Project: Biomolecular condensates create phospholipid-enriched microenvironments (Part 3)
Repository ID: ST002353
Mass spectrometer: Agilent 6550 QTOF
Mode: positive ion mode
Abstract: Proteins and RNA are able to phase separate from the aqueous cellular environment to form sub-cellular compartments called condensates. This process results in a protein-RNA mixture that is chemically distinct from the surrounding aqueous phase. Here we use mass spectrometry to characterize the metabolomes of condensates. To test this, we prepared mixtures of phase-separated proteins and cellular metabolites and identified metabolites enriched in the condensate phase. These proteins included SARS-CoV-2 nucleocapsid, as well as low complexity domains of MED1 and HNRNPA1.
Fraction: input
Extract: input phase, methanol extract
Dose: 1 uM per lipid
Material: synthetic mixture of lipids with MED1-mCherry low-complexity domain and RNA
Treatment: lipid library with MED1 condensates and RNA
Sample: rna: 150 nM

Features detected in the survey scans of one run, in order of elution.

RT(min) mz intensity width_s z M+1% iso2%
18.73 250.223 2.2e3 20 - - -
18.73 420.244 2.2e3 9 - - -
18.73 111.054 2.2e3 7 - - -
18.73 253.244 2.1e3 14 - - -
18.75 278.903 9.2e3 120 - - -
18.75 353.083 2.6e3 9 - - -
18.75 177.054 2.2e3 15 - - -
18.77 679.418 1.3e4 119 1 48 -
18.77 249.145 5.5e3 113 - - -
18.77 275.126 4.8e3 86 - - -
18.77 292.919 4.0e3 84 - - -
18.77 364.182 3.5e3 121 - - -
18.77 328.254 3.2e3 93 - - -
18.77 321.166 3.0e3 25 - - -
18.77 363.287 2.3e3 27 - - -
18.77 285.134 2.2e3 14 - - -
18.77 322.294 2.1e3 12 - - -
18.77 231.095 2.1e3 29 - - -
18.78 253.107 3.9e3 70 - - -
18.78 137.096 3.0e3 6 - - -
18.78 319.261 2.9e3 116 - - -
18.78 303.229 2.9e3 91 - - -
18.78 275.198 2.6e3 25 - - -
18.78 347.013 2.4e3 10 - - -
18.80 261.111 1.1e4 170 - - -
18.80 261.145 4.6e3 125 - - -
18.80 287.233 4.1e3 33 - - -
18.80 298.243 3.1e3 117 - - -
18.80 211.170 2.7e3 13 - - -
18.80 292.279 2.3e3 12 - - -
18.80 261.183 2.0e3 6 - - -
18.82 106.086 1.5e4 35 - - -
18.82 251.162 5.1e3 130 - - -
18.82 290.146 2.9e3 49 - - -
18.82 107.049 2.6e3 14 - - -
18.82 294.951 2.5e3 15 - - -
18.83 419.241 7.1e3 122 - - -
18.83 259.166 3.2e3 62 - - -
18.83 451.230 2.2e3 14 - - -
18.83 268.161 2.0e3 6 - - -
18.85 308.153 7.6e3 124 - - -
18.85 301.213 4.9e3 131 - - -
18.85 318.915 3.3e3 69 - - -
18.85 243.937 3.0e3 93 - - -
18.85 301.250 2.9e3 21 - - -
18.87 291.157 2.4e4 132 - - -
18.87 336.187 2.7e3 27 - - -
18.87 179.070 2.5e3 40 - - -
18.87 197.118 2.3e3 6 - - -
18.87 319.186 2.3e3 35 - - -
18.88 449.338 2.9e3 37 - - -
18.88 199.096 2.4e3 19 - - -
18.88 474.268 2.0e3 33 - - -
18.90 331.188 1.7e4 118 - - -
18.90 207.100 3.8e3 120 - - -
18.90 227.128 3.5e3 22 - - -
18.90 239.199 2.8e3 22 - - -
18.90 270.175 2.5e3 25 - - -
18.90 287.124 2.4e3 13 - - -
18.90 397.268 2.2e3 9 - - -
18.90 241.107 2.1e3 10 - - -
18.92 359.183 5.4e3 32 - - -
18.92 339.038 3.5e3 121 - - -
18.92 297.206 3.4e3 7 - - -
18.92 363.251 3.3e3 121 - - -
18.92 382.243 2.6e3 22 - - -
18.92 210.156 2.5e3 18 - - -
18.92 300.222 2.4e3 15 - - -
18.92 115.039 2.1e3 16 - - -
18.93 277.144 2.0e4 131 - - -
18.93 244.934 1.1e4 124 - - -
18.93 687.132 6.1e3 136 - - -
18.93 289.106 4.4e3 34 - - -
18.93 129.102 4.0e3 35 - - -
18.93 323.256 3.2e3 117 - - -
18.93 276.165 2.8e3 9 - - -
18.95 317.172 2.5e4 72 - - -
18.95 176.139 9.2e3 86 - - -
18.95 715.489 8.8e3 81 1 44 -
18.95 281.173 7.7e3 149 - - -
18.95 335.128 6.2e3 108 - - -
18.95 141.091 6.1e3 84 - - -
18.95 336.929 4.0e3 103 - - -
18.95 181.084 3.0e3 26 - - -
18.95 239.089 2.7e3 31 - - -
18.95 373.265 2.6e3 11 - - -
18.95 208.132 2.5e3 11 - - -
18.95 157.086 2.4e3 8 - - -
18.97 291.230 6.5e3 138 - - -
18.97 376.211 4.5e3 43 - - -
18.97 285.241 4.3e3 21 - - -
18.97 141.065 2.9e3 50 - - -
18.97 360.324 2.3e3 11 - - -
18.97 1009.170 2.2e3 15 - - -
18.98 269.209 1.1e4 64 - - -
18.98 289.246 4.3e3 43 - - -
18.98 297.278 4.0e3 125 - - -
18.98 391.209 3.6e3 71 - - -
18.98 207.174 3.1e3 54 - - -
18.98 270.172 2.7e3 18 - - -
18.98 183.138 2.2e3 7 - - -
19.00 296.213 5.6e3 18 - - -
19.00 321.240 5.6e3 118 - - -
19.00 243.195 3.5e3 41 - - -
19.00 281.248 3.0e3 56 - - -
19.00 487.303 2.9e3 25 - - -
19.00 370.168 2.1e3 7 - - -
19.00 282.175 1.8e3 8 - - -
19.02 263.126 3.7e3 108 - - -
19.02 353.083 2.8e3 13 - - -
19.02 286.240 2.5e3 32 - - -
19.03 223.095 1.0e4 80 - - -
19.03 357.128 5.7e3 39 - - -
19.03 318.176 5.7e3 51 - - -
19.03 265.105 5.2e3 44 - - -
19.03 88.075 3.0e3 34 - - -
19.03 309.280 2.9e3 16 - - -
19.03 354.283 2.8e3 9 - - -
19.03 379.176 2.5e3 7 - - -
19.03 308.300 2.4e3 26 - - -
19.03 399.315 2.4e3 14 - - -
19.03 154.049 2.3e3 6 - - -
19.05 335.180 1.1e4 79 - - -
19.05 265.142 4.5e3 130 - - -
19.05 355.292 4.3e3 49 - - -
19.05 195.065 3.6e3 61 - - -
19.05 289.175 3.4e3 98 - - -
19.05 345.237 3.0e3 41 - - -
19.05 185.117 3.0e3 19 - - -
19.05 327.079 2.9e3 53 - - -
19.05 256.263 2.4e3 13 - - -
19.07 349.191 1.0e4 150 - - -
19.07 211.132 3.9e3 37 - - -
19.07 232.155 3.6e3 38 - - -
19.07 321.275 3.3e3 57 - - -
19.07 748.483 2.6e3 24 - - -
19.07 181.123 2.5e3 7 - - -
19.07 474.269 2.2e3 10 - - -
19.08 263.163 4.1e3 116 - - -
19.08 349.306 3.8e3 46 - - -
19.08 143.081 3.7e3 39 - - -
19.08 111.053 2.8e3 5 - - -
19.08 231.096 2.8e3 13 - - -
19.08 657.362 2.6e3 6 - - -
19.08 171.102 2.5e3 21 - - -
19.08 322.294 2.5e3 10 - - -
19.08 413.335 2.5e3 40 - - -
19.10 313.145 4.8e3 77 - - -
19.10 241.179 4.8e3 132 - - -
19.10 289.250 4.3e3 6 - - -
19.10 195.137 3.7e3 42 - - -
19.10 219.103 3.6e3 35 - - -
19.10 271.201 3.5e3 13 - - -
19.10 292.193 3.3e3 74 - - -
19.10 923.013 3.2e3 118 - - -
19.10 401.208 2.6e3 6 - - -
19.10 241.105 2.3e3 10 - - -
19.10 306.265 2.3e3 22 - - -
19.11 331.152 9.5e3 98 - - -
19.11 291.193 7.9e3 159 - - -
19.11 195.101 6.0e3 72 - - -
19.11 323.218 4.4e3 124 - - -
19.11 217.105 4.2e3 105 - - -
19.11 341.275 4.2e3 18 - - -
19.11 345.201 3.6e3 28 - - -
19.11 397.267 2.8e3 10 - - -
19.11 280.201 2.8e3 40 - - -
19.11 218.139 2.7e3 12 - - -
19.11 260.190 2.1e3 7 - - -
19.13 227.201 9.7e3 89 - - -
19.13 119.086 9.4e3 54 - - -
19.13 280.162 7.0e3 89 - - -
19.13 239.126 6.6e3 100 - - -
19.13 259.198 5.6e3 66 - - -
19.13 304.900 5.5e3 78 - - -
19.13 265.214 3.4e3 37 - - -
19.13 155.107 3.4e3 20 - - -
19.13 363.321 3.0e3 55 - - -
19.13 428.285 2.9e3 21 - - -
19.13 286.207 2.8e3 20 - - -
19.13 179.106 2.7e3 9 - - -
19.13 300.222 2.3e3 7 - - -
19.15 173.090 7.0e3 61 - - -
19.15 341.271 4.8e3 24 - - -
19.15 371.318 3.8e3 47 - - -
19.15 327.289 3.4e3 7 - - -
19.15 256.192 3.3e3 83 - - -
19.15 285.131 3.3e3 15 - - -
19.15 208.170 3.2e3 50 - - -
19.15 317.941 2.9e3 32 - - -
19.15 250.185 2.9e3 14 - - -
19.15 357.311 2.9e3 24 - - -
19.15 401.262 2.6e3 10 - - -
19.15 137.096 2.6e3 14 - - -
19.16 279.201 1.3e4 121 - - -
19.16 209.079 1.3e4 131 - - -
19.16 747.479 5.4e3 49 - - -
19.16 275.236 4.1e3 42 - - -
19.16 308.279 3.4e3 34 - - -
19.16 340.082 3.3e3 20 - - -
19.16 231.134 2.3e3 17 - - -
19.16 357.238 2.2e3 13 - - -
19.18 184.144 4.5e3 122 - - -
19.18 313.274 4.0e3 24 - - -
19.18 357.273 3.9e3 101 - - -
19.18 235.202 3.9e3 45 - - -
19.18 109.101 3.3e3 47 - - -
19.18 179.069 2.7e3 10 - - -
19.18 270.143 2.5e3 23 - - -
19.20 269.247 7.2e3 55 - - -
19.20 411.286 7.1e3 75 - - -
19.20 191.107 3.5e3 49 - - -
19.20 215.165 2.9e3 34 - - -
19.20 175.111 2.9e3 28 - - -
19.23 313.198 6.4e3 18 - - -
19.23 395.254 5.2e3 23 - - -
19.23 289.246 4.8e3 12 - - -
19.23 204.122 4.2e3 50 - - -
19.23 213.111 3.8e3 73 - - -
19.23 385.303 3.5e3 42 - - -
19.25 198.159 7.7e3 80 - - -
19.25 238.143 5.4e3 52 - - -
19.25 194.117 3.9e3 39 - - -
19.26 185.155 4.2e3 30 - - -
19.26 253.216 4.0e3 45 - - -
19.28 183.101 5.4e3 34 - - -
19.30 358.223 4.8e3 43 - - -
19.31 412.281 1.0e4 88 - - -
19.31 317.057 7.6e3 49 - - -
19.33 277.251 9.4e3 164 - - -
19.33 235.132 7.3e3 150 - - -
19.33 171.137 6.7e3 48 - - -
19.33 163.075 5.7e3 57 - - -
19.33 355.224 4.6e3 26 - - -
19.35 309.170 7.5e3 103 - - -
19.35 303.198 7.4e3 61 - - -
19.35 163.039 5.4e3 36 - - -
19.36 199.172 5.4e3 84 - - -
19.36 413.274 4.6e3 15 - - -
19.38 261.242 5.8e3 52 - - -
19.38 372.255 5.6e3 41 - - -
19.38 205.159 5.5e3 53 - - -
19.40 121.051 1.0e4 167 - - -
19.43 255.232 7.4e3 73 - - -
19.46 236.172 6.5e3 80 - - -
19.48 267.195 6.3e3 60 - - -
19.50 202.144 1.5e4 62 - - -
19.50 309.042 1.1e4 133 - - -
19.50 169.086 7.0e3 47 - - -
19.51 177.088 9.1e3 54 - - -
19.51 241.216 8.7e3 123 - - -
19.51 332.954 7.0e3 48 - - -
19.53 296.210 6.9e3 49 - - -
19.55 224.127 2.9e4 423 - - -
19.56 205.086 8.7e3 147 - - -
19.59 328.112 2.0e4 92 - - -
19.59 629.152 8.0e3 59 - - -
19.68 269.174 7.7e3 46 - - -
19.68 341.199 7.5e3 71 - - -
19.81 407.073 8.9e3 68 - - -
19.88 309.168 9.7e3 9 - - -
19.88 227.159 8.1e3 90 - - -
19.98 313.237 7.0e3 5 - - -
20.01 342.227 8.6e3 60 - - -
20.01 257.176 8.0e3 76 - - -
20.02 121.051 8.3e3 26 - - -
20.07 177.088 7.5e3 8 - - -
20.07 269.247 7.2e3 25 - - -
20.22 138.091 1.6e4 285 - - -
20.24 285.171 7.3e3 12 - - -
20.26 121.051 8.1e3 15 - - -
20.27 296.209 6.7e3 13 - - -
20.32 332.954 7.5e3 24 - - -
20.34 327.209 1.2e4 144 - - -
20.34 318.087 7.4e3 25 - - -
20.37 323.185 8.6e3 233 - - -
20.41 255.232 7.7e3 37 - - -
20.42 420.332 8.2e3 127 - - -
20.45 257.176 9.0e3 31 - - -
20.45 171.136 7.3e3 29 - - -
20.54 261.109 9.4e3 36 - - -
20.57 327.999 8.2e3 24 - - -
20.62 236.172 8.7e3 43 - - -
20.67 247.093 8.0e3 19 - - -
20.69 227.159 8.3e3 48 - - -
20.69 227.200 8.0e3 56 - - -
20.70 385.091 1.1e4 118 - - -
20.74 341.198 9.2e3 54 - - -
20.77 265.179 9.6e3 238 - - -
20.77 163.039 8.0e3 43 - - -
20.84 313.195 9.0e3 78 - - -
20.85 420.332 7.5e3 9 - - -
20.90 257.176 9.7e3 17 - - -
20.92 327.212 1.1e4 11 - - -
20.97 269.174 9.1e3 107 - - -
20.97 291.265 8.7e3 42 - - -
21.00 261.109 7.7e3 16 - - -
21.02 171.136 8.0e3 12 - - -
21.23 327.211 1.1e4 11 - - -
21.35 165.090 8.0e3 13 - - -
21.45 352.154 3.9e4 139 - - -
21.50 461.358 1.4e4 253 - - -
21.51 227.159 8.2e3 10 - - -
21.61 379.182 1.8e4 229 - - -
21.79 163.038 8.6e3 6 - - -
21.81 327.205 1.2e4 33 - - -
21.81 267.158 1.0e4 305 - - -
21.93 427.280 1.4e4 272 - - -
21.94 132.064 1.8e4 319 - - -
21.98 332.954 8.9e3 21 - - -
22.09 141.090 8.9e3 8 - - -
22.14 163.039 1.0e4 11 - - -
22.16 296.214 9.9e3 4 - - -
22.27 265.252 1.1e4 243 - - -
22.57 381.238 1.4e4 282 - - -
22.57 163.038 1.0e4 12 - - -
22.69 296.215 1.3e4 24 - - -
22.70 163.038 1.1e4 9 - - -
22.75 367.222 2.6e4 428 - - -
22.80 327.204 1.3e4 26 - - -
22.85 315.982 1.0e4 17 - - -
22.87 399.248 2.4e4 406 - - -
22.92 215.128 1.2e4 265 - - -
22.94 353.239 3.2e4 312 - - -
22.94 332.953 1.4e4 85 - - -
22.94 367.255 1.3e4 50 - - -
22.98 220.140 1.1e4 16 - - -
23.00 265.251 1.1e4 8 - - -
23.02 518.900 1.2e4 71 - - -
23.04 267.158 1.4e4 83 - - -
23.09 314.983 1.7e4 142 - - -
23.10 327.998 2.7e4 146 - - -
23.17 312.986 2.3e4 167 - - -
23.22 513.945 1.2e4 71 - - -
23.25 357.989 1.7e4 184 - - -
23.25 313.195 1.1e4 14 - - -
23.27 236.004 1.5e4 86 - - -
23.27 163.038 1.2e4 14 - - -
23.27 367.171 1.2e4 8 - - -
23.28 317.941 1.4e4 68 - - -
23.28 328.212 1.4e4 255 - - -
23.30 171.134 1.5e4 145 - - -
23.32 249.221 1.4e4 295 - - -
23.32 461.358 1.2e4 14 - - -
23.38 279.192 2.1e4 182 - - -
23.38 240.960 1.5e4 64 - - -
23.48 255.122 1.8e4 348 - - -
23.53 323.134 3.1e4 316 - - -
23.55 427.279 1.2e4 9 - - -
23.61 306.129 2.4e4 292 - - -
23.61 310.121 2.4e4 252 - - -
23.65 171.131 1.3e4 10 - - -
24.01 236.094 1.5e4 98 - - -
24.06 267.156 1.3e4 43 - - -
24.08 204.111 1.6e4 90 - - -
24.09 427.279 1.2e4 16 - - -
24.13 279.192 2.0e4 8 - - -
24.31 327.204 1.3e4 13 - - -
24.57 236.004 1.2e4 11 - - -
24.69 295.101 2.8e4 92 - - -
24.82 352.154 1.2e4 72 - - -
24.84 191.103 9.3e3 39 - - -
24.90 367.171 1.1e4 72 - - -
25.09 210.190 8.8e3 23 - - -
25.10 313.193 1.2e4 26 - - -
25.12 236.095 1.1e4 37 - - -
25.17 205.082 1.2e4 11 - - -
25.22 227.155 1.2e4 11 - - -
25.27 255.230 1.3e4 76 - - -
25.27 275.163 5.9e3 16 - - -
25.29 259.199 1.2e4 31 - - -
25.32 64.013 8.0e3 38 - - -
25.33 317.082 2.0e4 86 - - -
25.33 153.087 7.8e3 20 - - -
25.33 217.118 5.1e3 6 - - -
25.35 227.155 1.3e4 8 - - -
25.35 386.256 5.1e3 32 - - -
25.37 175.108 9.1e3 13 - - -
25.38 358.221 7.8e3 50 - - -
25.40 204.112 1.9e4 82 1 23 -
25.40 251.126 6.3e3 42 - - -
25.40 280.194 4.2e3 21 - - -
25.42 275.234 6.7e3 25 - - -
25.42 254.145 6.5e3 39 - - -
25.43 345.114 6.4e3 30 - - -
25.45 340.213 8.0e3 48 - - -
25.48 313.197 1.3e4 22 1 29 -
25.48 155.030 1.0e4 38 - - -
25.48 171.102 7.4e3 7 - - -
25.48 278.262 4.9e3 22 - - -
25.48 270.172 4.8e3 10 - - -
25.48 197.116 4.6e3 34 - - -
25.48 143.109 4.4e3 10 - - -
25.48 266.255 4.1e3 35 - - -
25.50 327.208 1.7e4 80 - - -
25.50 328.110 6.9e3 30 - - -
25.50 250.186 4.7e3 20 - - -
25.52 205.158 8.0e3 7 - - -
25.52 179.105 6.0e3 37 - - -
25.52 211.130 5.9e3 28 - - -
